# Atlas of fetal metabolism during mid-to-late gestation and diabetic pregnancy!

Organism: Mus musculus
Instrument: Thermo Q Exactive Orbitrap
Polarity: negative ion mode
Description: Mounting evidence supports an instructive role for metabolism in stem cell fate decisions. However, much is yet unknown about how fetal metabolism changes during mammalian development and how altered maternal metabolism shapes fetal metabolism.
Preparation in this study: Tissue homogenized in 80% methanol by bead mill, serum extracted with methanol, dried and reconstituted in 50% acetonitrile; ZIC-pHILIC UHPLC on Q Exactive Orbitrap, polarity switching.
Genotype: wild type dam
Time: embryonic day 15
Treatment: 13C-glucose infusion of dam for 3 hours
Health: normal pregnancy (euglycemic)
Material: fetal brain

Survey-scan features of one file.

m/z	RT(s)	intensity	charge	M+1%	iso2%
252.0870	190	7.5e4	1	18	-
446.1770	190	7.4e4	1	28	-
184.9887	190	3.5e4	-	-	-
166.1095	190	3.1e4	-	-	-
255.0971	190	2.4e4	-	-	-
167.0449	190	2.2e4	-	-	-
226.0476	190	1.5e4	-	-	-
462.0925	190	1.4e4	-	-	-
223.0749	193	5.1e4	-	-	-
298.9128	193	4.9e4	1	19	-
103.0664	193	2.4e4	-	-	-
136.9900	193	1.6e4	-	-	-
314.1351	193	1.6e4	-	-	-
334.0262	193	1.5e4	-	-	-
100.0390	193	1.4e4	-	-	-
436.1130	193	1.4e4	-	-	-
163.0703	197	1.7e5	1	11	7
183.0290	197	1.2e5	-	-	-
182.9351	197	1.1e5	-	-	-
218.1880	197	8.3e4	-	-	-
218.0663	197	8.2e4	-	-	-
218.0940	197	5.2e4	-	-	-
261.0433	197	4.5e4	-	-	-
162.0669	197	3.9e4	-	-	-
186.0395	197	3.7e4	-	-	-
393.0697	197	3.7e4	-	-	-
215.1028	197	3.6e4	-	-	-
222.0763	197	3.1e4	-	-	-
166.0804	197	2.9e4	-	-	-
184.9534	197	2.5e4	-	-	-
182.0451	197	2.5e4	-	-	-
218.1462	197	2.1e4	-	-	-
103.0270	197	2.1e4	-	-	-
103.0115	197	1.4e4	-	-	-
281.0984	200	1.8e5	1	11	-
182.9375	200	1.1e5	-	-	-
198.9532	200	8.7e4	-	-	-
218.0689	200	7.8e4	-	-	-
258.9204	200	6.8e4	-	-	-
218.0149	200	5.2e4	-	-	-
456.2341	200	4.0e4	-	-	-
254.0795	200	3.7e4	-	-	-
184.9344	200	3.5e4	-	-	-
379.1713	200	3.1e4	-	-	-
179.0338	200	3.0e4	-	-	-
151.0112	200	2.7e4	-	-	-
266.0888	200	2.4e4	-	-	-
381.1327	200	2.3e4	-	-	-
94.9691	200	2.0e4	-	-	-
382.1816	200	1.9e4	-	-	-
422.0355	200	1.7e4	-	-	-
394.0639	200	1.3e4	-	-	-
112.0156	200	1.3e4	-	-	-
163.0170	203	7.9e4	-	-	-
276.9310	203	6.0e4	-	-	-
309.1119	203	4.4e4	-	-	-
459.1949	203	3.8e4	-	-	-
321.0799	203	3.6e4	-	-	-
399.0572	203	3.1e4	-	-	-
256.0586	203	2.9e4	-	-	-
207.0865	203	2.7e4	-	-	-
445.1988	203	2.7e4	-	-	-
184.9518	203	2.5e4	-	-	-
218.0883	203	2.2e4	-	-	-
358.8796	203	1.8e4	-	-	-
256.0767	203	1.7e4	-	-	-
470.0447	203	1.6e4	-	-	-
86.0233	203	1.4e4	-	-	-
132.0111	206	1.7e5	-	-	-
322.0762	206	1.2e5	1	10	-
400.0533	206	1.1e5	1	16	-
429.1900	206	9.4e4	1	19	-
262.0667	206	6.3e4	-	-	-
259.0137	206	3.5e4	-	-	-
215.0666	206	3.4e4	-	-	-
219.1000	206	2.1e4	-	-	-
111.0310	206	2.0e4	-	-	-
138.9862	206	1.9e4	-	-	-
275.9344	206	1.7e4	-	-	-
346.0487	206	1.6e4	-	-	-
194.9390	206	1.5e4	-	-	-
212.0013	209	1.4e5	-	-	-
218.1351	209	6.9e4	-	-	-
218.0189	209	6.6e4	-	-	-
188.0553	209	5.7e4	-	-	-
256.0932	209	4.9e4	-	-	-
146.0808	209	4.6e4	-	-	-
218.1849	209	4.4e4	-	-	-
218.1115	209	4.1e4	-	-	-
451.1721	209	4.0e4	-	-	-
218.1168	209	2.2e4	-	-	-
257.9240	209	1.9e4	-	-	-
136.0061	209	1.7e4	-	-	-
184.9684	209	1.7e4	-	-	-
236.0040	209	1.6e4	-	-	-
237.0544	209	1.4e4	-	-	-
218.1207	209	1.4e4	-	-	-
259.9202	209	1.4e4	-	-	-
165.0546	209	1.4e4	-	-	-
478.0305	209	1.4e4	-	-	-
